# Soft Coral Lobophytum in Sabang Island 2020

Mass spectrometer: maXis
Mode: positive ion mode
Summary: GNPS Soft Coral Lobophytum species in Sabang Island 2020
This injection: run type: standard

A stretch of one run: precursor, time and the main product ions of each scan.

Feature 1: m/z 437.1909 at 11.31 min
123.015 <147>
181.062 <75>
193.063 <81>
207.083 <70>
209.058 <151>
235.112 <79>
237.093 <115>
435.195 <94>
435.227 <97>
437.188 <999>

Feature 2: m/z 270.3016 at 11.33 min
102.098 <25>
133.957 <27>
184.184 <45>
186.200 <315>
187.201 <47>
204.040 <48>
226.235 <124>
227.238 <27>
254.232 <66>
270.302 <999>

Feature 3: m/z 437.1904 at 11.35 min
177.067 <71>
179.046 <64>
193.064 <67>
204.042 <57>
209.058 <84>
235.114 <95>
293.126 <73>
435.205 <85>
435.270 <78>
437.188 <999>

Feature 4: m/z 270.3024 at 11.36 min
124.060 <30>
184.185 <45>
186.201 <284>
187.204 <22>
204.044 <28>
226.235 <99>
227.235 <22>
230.121 <26>
268.251 <30>
270.302 <999>

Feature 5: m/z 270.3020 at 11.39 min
69.033 <24>
83.053 <18>
102.096 <26>
184.188 <21>
186.201 <372>
204.041 <47>
226.238 <151>
254.230 <20>
268.108 <22>
270.302 <999>

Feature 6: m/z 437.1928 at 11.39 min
195.043 <66>
223.077 <64>
237.091 <109>
267.109 <96>
277.127 <96>
349.154 <65>
377.184 <71>
435.231 <74>
435.269 <74>
437.189 <999>

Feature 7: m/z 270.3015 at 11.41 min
102.096 <59>
155.064 <18>
184.186 <19>
186.201 <271>
187.208 <79>
204.039 <33>
226.237 <158>
227.241 <18>
254.237 <36>
270.302 <999>

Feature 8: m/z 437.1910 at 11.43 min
179.086 <73>
209.062 <94>
221.098 <60>
223.079 <55>
267.106 <53>
369.192 <85>
377.187 <63>
435.193 <106>
435.228 <72>
437.187 <999>

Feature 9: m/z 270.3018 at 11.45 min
102.095 <22>
142.131 <22>
184.187 <21>
186.201 <363>
187.203 <38>
204.043 <30>
226.235 <108>
230.123 <28>
254.230 <21>
270.302 <999>

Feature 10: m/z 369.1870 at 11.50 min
123.011 <629>
137.032 <474>
183.041 <725>
197.058 <533>
209.058 <518>
223.080 <596>
237.093 <999>
295.137 <459>
307.142 <555>
367.205 <625>

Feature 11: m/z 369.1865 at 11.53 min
121.033 <367>
123.012 <999>
132.963 <401>
179.048 <370>
181.063 <980>
183.040 <383>
223.078 <735>
237.090 <847>
301.126 <404>
367.163 <446>

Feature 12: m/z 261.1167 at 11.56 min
206.096 <57>
230.860 <51>
261.116 <999>

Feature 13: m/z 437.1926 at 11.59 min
123.014 <137>
181.058 <79>
193.064 <67>
209.058 <66>
249.096 <78>
307.136 <65>
369.199 <72>
435.187 <80>
435.220 <95>
437.188 <999>

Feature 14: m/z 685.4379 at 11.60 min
158.938 <20>
181.062 <25>
237.097 <22>
251.109 <18>
269.122 <21>
277.090 <22>
437.194 <23>
683.438 <23>
683.634 <63>
685.437 <999>

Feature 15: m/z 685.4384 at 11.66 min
123.013 <30>
209.058 <28>
226.936 <25>
281.119 <21>
293.127 <26>
341.144 <25>
683.374 <29>
683.586 <34>
683.625 <37>
685.438 <999>

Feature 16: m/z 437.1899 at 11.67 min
123.012 <113>
181.066 <93>
193.065 <57>
203.088 <58>
209.065 <57>
377.183 <86>
435.200 <87>
435.267 <82>
435.312 <69>
437.188 <999>

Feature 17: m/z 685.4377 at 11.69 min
123.013 <37>
197.059 <16>
237.098 <16>
295.142 <21>
339.129 <21>
437.185 <26>
683.346 <28>
683.579 <27>
683.639 <35>
685.437 <999>

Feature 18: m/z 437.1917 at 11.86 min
123.013 <145>
181.063 <103>
193.064 <109>
209.064 <107>
249.100 <104>
263.108 <79>
379.201 <94>
435.184 <73>
435.227 <109>
437.189 <999>

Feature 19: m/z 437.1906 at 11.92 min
123.013 <55>
179.048 <53>
181.063 <78>
209.066 <56>
223.073 <63>
237.090 <60>
251.110 <75>
435.186 <63>
435.213 <59>
437.186 <999>

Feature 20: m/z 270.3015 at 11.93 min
102.096 <28>
114.100 <26>
158.166 <33>
184.183 <71>
186.201 <241>
187.206 <44>
204.041 <37>
226.238 <156>
227.240 <26>
270.301 <999>

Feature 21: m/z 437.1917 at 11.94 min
123.014 <68>
181.062 <79>
193.061 <105>
209.063 <114>
231.082 <64>
267.104 <132>
369.196 <69>
435.192 <121>
435.231 <151>
437.188 <999>

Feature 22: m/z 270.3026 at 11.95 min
83.053 <22>
102.096 <34>
114.098 <28>
134.974 <25>
186.202 <499>
187.204 <50>
204.041 <52>
226.236 <124>
254.235 <21>
270.303 <999>

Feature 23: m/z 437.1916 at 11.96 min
191.047 <56>
209.060 <106>
235.115 <103>
237.091 <82>
249.093 <55>
267.106 <57>
369.185 <55>
434.251 <54>
435.196 <128>
437.189 <999>

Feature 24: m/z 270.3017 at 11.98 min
102.096 <42>
186.202 <521>
187.205 <34>
226.201 <30>
226.236 <166>
227.239 <26>
254.234 <36>
268.251 <36>
270.301 <999>

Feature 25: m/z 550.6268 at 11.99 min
123.013 <14>
181.063 <26>
265.086 <16>
277.132 <14>
296.318 <25>
297.324 <21>
298.336 <44>
343.211 <14>
547.349 <22>
550.627 <999>

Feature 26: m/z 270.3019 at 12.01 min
69.031 <29>
97.070 <33>
158.168 <33>
186.201 <270>
187.206 <70>
204.041 <32>
226.237 <128>
227.239 <73>
268.257 <51>
270.301 <999>

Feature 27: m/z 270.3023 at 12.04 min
102.096 <43>
158.166 <25>
184.184 <40>
186.201 <261>
187.207 <22>
204.041 <58>
226.236 <159>
227.239 <25>
230.134 <23>
270.302 <999>

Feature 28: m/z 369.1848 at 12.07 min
121.037 <511>
123.013 <999>
162.976 <757>
181.061 <602>
197.060 <793>
223.076 <931>
237.091 <583>
255.107 <579>
309.155 <785>
367.193 <737>

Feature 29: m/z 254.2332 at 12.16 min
81.037 <57>
83.050 <75>
142.135 <65>
172.061 <41>
184.862 <41>
193.174 <46>
210.202 <102>
212.219 <999>
213.221 <137>
254.233 <153>

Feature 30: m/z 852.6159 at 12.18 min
85.067 <80>
184.054 <96>
226.935 <122>
310.917 <72>
378.907 <87>
428.312 <94>
446.892 <47>
667.604 <999>
668.607 <591>
669.610 <143>

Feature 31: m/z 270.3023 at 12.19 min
102.097 <42>
148.063 <17>
184.187 <29>
186.201 <331>
187.206 <41>
226.235 <122>
227.238 <29>
230.122 <39>
268.250 <18>
270.302 <999>

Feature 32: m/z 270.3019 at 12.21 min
102.098 <46>
184.185 <46>
186.201 <376>
187.203 <64>
226.236 <223>
227.240 <44>
230.124 <49>
254.231 <21>
268.252 <31>
270.302 <999>

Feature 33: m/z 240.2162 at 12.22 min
69.034 <47>
83.051 <71>
95.053 <40>
97.070 <49>
114.098 <103>
128.116 <62>
142.134 <44>
198.202 <999>
199.204 <97>
240.216 <154>

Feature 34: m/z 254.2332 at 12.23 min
69.033 <50>
83.051 <79>
95.054 <48>
109.071 <50>
111.088 <39>
142.133 <54>
210.204 <95>
212.220 <999>
213.223 <120>
254.231 <130>

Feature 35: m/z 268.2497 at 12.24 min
69.033 <103>
83.052 <118>
102.095 <64>
109.071 <51>
114.099 <57>
158.167 <77>
186.201 <523>
226.236 <999>
227.237 <144>
268.250 <277>

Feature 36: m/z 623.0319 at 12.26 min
393.964 <161>
413.970 <109>
415.964 <78>
455.982 <121>
475.991 <166>
477.986 <304>
540.003 <780>
541.007 <82>
558.016 <226>
623.032 <999>

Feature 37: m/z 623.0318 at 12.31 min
331.944 <79>
393.964 <150>
413.971 <93>
415.968 <96>
455.982 <112>
475.990 <162>
477.986 <297>
540.004 <734>
558.015 <242>
623.032 <999>

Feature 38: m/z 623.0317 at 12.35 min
393.963 <135>
413.970 <97>
415.965 <95>
455.982 <124>
475.989 <149>
477.985 <256>
540.004 <773>
541.005 <96>
558.014 <220>
623.031 <999>

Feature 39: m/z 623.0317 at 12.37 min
393.964 <194>
413.970 <127>
415.967 <109>
455.982 <168>
475.990 <182>
477.985 <319>
540.003 <815>
541.005 <100>
558.015 <277>
623.032 <999>

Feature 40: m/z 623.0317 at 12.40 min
393.964 <166>
413.970 <103>
415.966 <122>
455.984 <140>
475.990 <157>
477.986 <291>
540.004 <824>
541.007 <93>
558.015 <273>
623.032 <999>

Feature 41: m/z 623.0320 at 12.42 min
393.964 <168>
413.971 <102>
415.966 <99>
455.982 <135>
475.990 <152>
477.985 <263>
540.004 <776>
541.005 <81>
558.015 <247>
623.031 <999>

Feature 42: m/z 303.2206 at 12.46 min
105.040 <714>
107.055 <891>
119.056 <623>
145.078 <757>
147.091 <674>
149.072 <699>
159.093 <519>
163.089 <999>
175.089 <905>
303.221 <793>

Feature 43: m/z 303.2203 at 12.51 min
95.016 <523>
107.055 <712>
109.035 <662>
119.057 <501>
121.073 <518>
145.076 <515>
149.071 <528>
163.089 <999>
175.090 <803>
303.221 <523>
